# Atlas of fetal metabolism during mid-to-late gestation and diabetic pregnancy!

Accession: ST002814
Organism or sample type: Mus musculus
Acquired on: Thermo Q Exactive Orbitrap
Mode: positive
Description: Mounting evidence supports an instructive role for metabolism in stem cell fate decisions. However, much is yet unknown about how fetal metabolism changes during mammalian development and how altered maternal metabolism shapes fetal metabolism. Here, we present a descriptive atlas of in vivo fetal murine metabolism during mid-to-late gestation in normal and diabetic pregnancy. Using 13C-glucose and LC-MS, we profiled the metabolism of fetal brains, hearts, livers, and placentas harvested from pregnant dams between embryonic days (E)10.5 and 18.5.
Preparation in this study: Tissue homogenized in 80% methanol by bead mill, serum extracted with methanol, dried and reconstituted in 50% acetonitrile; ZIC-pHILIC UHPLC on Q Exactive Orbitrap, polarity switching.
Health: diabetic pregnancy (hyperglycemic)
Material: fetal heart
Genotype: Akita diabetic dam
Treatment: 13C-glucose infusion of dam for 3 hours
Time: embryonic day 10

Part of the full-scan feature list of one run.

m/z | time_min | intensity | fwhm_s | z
298.9929 | 9.95 | 1.4e4 | 18 | -
324.0329 | 9.95 | 1.4e4 | 18 | -
204.1476 | 9.95 | 1.2e4 | 18 | -
326.9827 | 9.95 | 1.0e4 | 14 | -
202.1074 | 9.95 | 8.0e3 | 157 | -
262.1398 | 9.95 | 7.5e3 | 21 | -
297.9605 | 9.95 | 6.6e3 | 56 | -
361.9916 | 9.95 | 6.6e3 | 14 | -
271.2267 | 9.95 | 6.2e3 | 385 | -
89.1080 | 9.95 | 5.3e3 | 21 | -
157.0859 | 9.95 | 5.2e3 | 31 | -
231.1437 | 9.95 | 4.3e3 | 35 | -
305.0979 | 10.01 | 9.9e4 | 18 | -
276.1555 | 10.01 | 6.5e4 | 18 | -
304.1615 | 10.01 | 5.4e4 | 18 | -
211.0353 | 10.01 | 4.1e4 | 18 | -
327.0797 | 10.01 | 4.0e4 | 18 | -
291.0687 | 10.01 | 2.4e4 | 77 | -
210.0399 | 10.01 | 2.2e4 | 21 | -
157.0246 | 10.01 | 1.2e4 | 14 | -
351.0685 | 10.01 | 1.0e4 | 18 | -
217.9502 | 10.01 | 8.5e3 | 52 | -
274.9312 | 10.01 | 8.4e3 | 21 | -
301.1525 | 10.01 | 8.3e3 | 14 | -
232.0219 | 10.01 | 7.7e3 | 14 | -
203.1405 | 10.01 | 7.0e3 | 14 | -
313.9834 | 10.01 | 6.7e3 | 73 | -
284.2947 | 10.01 | 6.4e3 | 347 | -
78.9564 | 10.01 | 6.2e3 | 45 | -
116.0023 | 10.01 | 6.1e3 | 52 | -
123.0074 | 10.01 | 5.3e3 | 28 | -
328.9951 | 10.07 | 7.0e4 | 14 | -
209.0690 | 10.07 | 5.4e4 | 90 | -
212.1390 | 10.07 | 3.7e4 | 42 | -
162.9292 | 10.07 | 3.4e4 | 63 | -
350.9769 | 10.07 | 2.8e4 | 18 | -
168.9462 | 10.07 | 2.3e4 | 56 | -
274.0570 | 10.07 | 2.1e4 | 59 | -
290.0346 | 10.07 | 1.6e4 | 63 | -
197.0087 | 10.07 | 1.4e4 | 70 | -
346.0222 | 10.07 | 1.4e4 | 14 | -
203.0067 | 10.07 | 1.1e4 | 52 | -
322.9100 | 10.07 | 1.1e4 | 63 | -
218.8956 | 10.07 | 9.1e3 | 56 | -
171.1857 | 10.07 | 8.4e3 | 52 | -
166.9751 | 10.07 | 8.0e3 | 59 | -
179.0106 | 10.07 | 7.3e3 | 45 | -
268.8935 | 10.07 | 7.1e3 | 32 | -
161.0922 | 10.07 | 6.7e3 | 174 | -
194.0984 | 10.07 | 6.6e3 | 24 | -
356.0060 | 10.07 | 6.5e3 | 52 | -
306.0101 | 10.07 | 6.1e3 | 14 | -
198.0076 | 10.07 | 5.3e3 | 21 | -
100.0248 | 10.07 | 5.2e3 | 42 | -
100.0398 | 10.07 | 5.0e3 | 35 | -
223.9864 | 10.07 | 5.0e3 | 21 | -
120.9726 | 10.13 | 3.4e4 | 63 | -
144.9276 | 10.13 | 3.4e4 | 63 | -
202.9218 | 10.13 | 3.0e4 | 59 | -
203.9559 | 10.13 | 2.9e4 | 63 | -
186.9442 | 10.13 | 2.9e4 | 42 | -
256.0590 | 10.13 | 2.5e4 | 66 | -
142.9482 | 10.13 | 2.3e4 | 63 | -
275.0911 | 10.13 | 2.1e4 | 70 | -
163.0330 | 10.13 | 2.0e4 | 59 | -
96.9578 | 10.13 | 1.6e4 | 73 | -
308.1087 | 10.13 | 1.3e4 | 28 | -
312.0801 | 10.13 | 1.3e4 | 21 | -
212.0334 | 10.13 | 1.2e4 | 66 | -
202.0687 | 10.13 | 1.1e4 | 35 | -
400.8875 | 10.13 | 1.1e4 | 56 | -
164.9302 | 10.13 | 1.1e4 | 42 | -
239.9642 | 10.13 | 9.9e3 | 46 | -
218.9844 | 10.13 | 9.2e3 | 52 | -
220.9254 | 10.13 | 9.0e3 | 52 | -
304.9368 | 10.13 | 9.0e3 | 52 | -
226.9365 | 10.13 | 8.9e3 | 42 | -
184.9202 | 10.13 | 7.8e3 | 32 | -
195.9745 | 10.13 | 7.6e3 | 52 | -
236.1128 | 10.13 | 7.2e3 | 56 | -
178.9031 | 10.13 | 7.2e3 | 42 | -
215.0766 | 10.13 | 7.0e3 | 49 | -
223.9544 | 10.13 | 6.8e3 | 24 | -
205.1548 | 10.13 | 6.2e3 | 28 | -
201.9730 | 10.13 | 5.7e3 | 24 | -
273.9597 | 10.13 | 5.6e3 | 31 | -
244.9331 | 10.13 | 5.5e3 | 28 | -
136.0759 | 10.13 | 5.1e3 | 32 | -
296.0515 | 10.13 | 5.0e3 | 42 | -
378.9022 | 10.13 | 4.2e3 | 31 | -
128.9537 | 10.19 | 6.5e4 | 70 | -
291.0821 | 10.19 | 5.4e4 | 17 | -
290.0982 | 10.19 | 4.8e4 | 24 | -
122.0066 | 10.19 | 4.6e4 | 70 | -
313.0641 | 10.19 | 3.2e4 | 17 | -
645.1308 | 10.19 | 1.4e4 | 17 | -
136.9500 | 10.19 | 1.2e4 | 59 | -
124.0414 | 10.19 | 1.2e4 | 418 | -
395.0867 | 10.19 | 9.1e3 | 17 | -
290.9055 | 10.19 | 7.8e3 | 28 | -
